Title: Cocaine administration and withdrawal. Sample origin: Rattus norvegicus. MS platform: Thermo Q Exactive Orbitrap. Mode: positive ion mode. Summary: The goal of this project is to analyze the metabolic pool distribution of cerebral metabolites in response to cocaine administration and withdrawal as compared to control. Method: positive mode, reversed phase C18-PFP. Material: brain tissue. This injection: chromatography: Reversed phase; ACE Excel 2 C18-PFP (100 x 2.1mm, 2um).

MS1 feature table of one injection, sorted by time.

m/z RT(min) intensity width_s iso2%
577.2 5.58 1.8e6 2 8
372.2 5.58 2.8e5 2 7
666.3 5.67 7.6e6 2 10
671.6 5.67 2.1e6 2 8
649.2 5.67 7.6e5 2 8
718.3 5.67 2.1e5 5 17
344.4 5.67 1.4e5 2 -
348.1 5.68 2.2e5 2 -
374.1 5.71 8.3e5 2 6
734.8 5.71 2.0e5 2 14
379.4 5.72 2.4e5 2 13
738.3 5.76 1.0e6 2 11
378.4 5.76 4.1e5 2 -
743.7 5.76 1.8e5 2 -
634.2 5.85 1.6e5 3 24
810.4 5.86 2.2e5 2 17
414.3 5.86 1.7e5 2 -
610.2 5.89 2.5e5 7 -
391.1 5.89 1.5e5 2 -
413.4 5.89 1.3e5 2 -
376.1 5.91 5.2e5 2 -
388.0 5.91 1.7e5 2 13
381.4 5.91 1.5e5 3 -
739.1 5.91 1.6e5 3 -
102.2 5.95 3.7e5 3 -
96.8 5.95 3.2e5 3 -
161.0 5.95 2.0e5 24 -
198.9 5.96 2.1e5 4 -
450.5 5.96 1.2e5 2 -
417.4 5.97 5.7e5 2 7
410.7 5.97 3.5e5 4 -
806.6 5.98 1.0e7 3 -
811.0 5.98 8.8e6 2 11
810.1 5.98 9.3e5 3 -
808.7 5.98 6.6e5 3 -
454.0 5.98 4.0e5 3 -
805.0 5.99 1.8e7 3 -
395.1 5.99 1.3e7 3 4
623.7 5.99 1.5e6 2 -
411.7 5.99 9.7e5 3 -
619.3 5.99 2.5e5 2 -
622.2 5.99 2.4e5 2 -
410.3 5.99 2.4e5 5 -
802.2 5.99 1.7e5 4 -
265.0 5.99 1.7e5 3 -
495.8 5.99 1.6e5 2 -
826.9 5.99 1.2e5 3 -
603.6 5.99 1.2e5 2 -
826.0 5.99 1.2e5 4 -
624.6 5.99 1.9e6 2 -
808.0 5.99 1.6e6 3 -
625.6 5.99 1.3e6 2 -
620.6 5.99 7.0e5 3 -
818.7 5.99 5.1e5 2 -
898.9 5.99 1.6e5 2 -
801.4 5.99 1.5e5 3 -
409.7 5.99 1.3e5 3 -
623.3 6.00 1.9e6 2 -
896.8 6.00 1.9e5 2 -
426.2 6.00 1.6e5 2 -
817.5 6.00 1.5e5 3 -
438.6 6.00 1.2e5 2 -
411.3 6.01 7.8e5 4 -
503.2 6.01 3.0e5 2 -
505.2 6.01 2.2e5 2 -
507.3 6.01 1.8e5 2 12
427.0 6.01 1.3e5 2 -
206.1 6.03 2.5e5 4 -
207.9 6.03 2.2e5 4 -
200.8 6.03 1.4e5 20 -
204.8 6.03 1.3e6 3 -
173.0 6.03 1.2e6 3 -
206.7 6.03 8.3e5 3 -
174.9 6.03 7.0e5 4 -
328.7 6.03 6.7e5 3 -
330.7 6.03 5.4e5 3 -
326.7 6.03 5.1e5 3 -
208.7 6.03 4.4e5 4 -
177.0 6.03 4.1e5 4 -
198.8 6.03 3.4e5 19 -
332.7 6.03 2.6e5 3 -
204.1 6.03 2.1e5 5 -
176.1 6.03 1.7e5 4 -
161.0 6.04 3.5e5 2 -
282.6 6.04 2.8e5 14 -
288.5 6.04 2.5e5 2 -
256.9 6.04 2.0e5 3 18
268.7 6.04 1.7e5 15 -
262.8 6.04 1.4e5 2 -
610.3 6.05 2.0e5 9 -
288.7 6.05 1.6e5 3 -
608.3 6.07 1.7e5 14 -
612.1 6.14 2.9e5 4 -
660.3 6.14 2.5e5 5 -
844.4 6.15 1.3e5 12 -
186.8 6.20 3.3e5 8 -
636.2 6.21 3.4e5 5 -
139.1 6.26 3.2e5 5 -
153.1 6.26 2.0e5 5 -
181.0 6.27 6.1e5 6 -
204.7 6.27 3.7e5 2 -
206.6 6.27 2.2e5 2 -
212.6 6.27 2.0e5 8 -
175.0 6.27 1.5e5 3 -
125.1 6.28 2.0e5 6 -
180.3 6.28 1.9e5 15 -
198.0 6.28 1.5e5 8 -
196.8 6.29 5.6e5 8 -
165.0 6.29 4.7e5 7 25
145.2 6.29 1.5e5 29 -
182.0 6.30 3.9e5 5 -
195.8 6.31 2.0e6 9 -
96.8 6.31 1.5e6 12 -
164.2 6.32 1.6e5 13 -
95.8 6.32 1.8e5 4 -
194.0 6.33 1.3e5 5 -
193.9 6.35 1.4e5 10 -
195.2 6.36 3.0e5 5 -
195.2 6.45 1.9e5 12 -
209.8 6.56 1.6e5 31 -
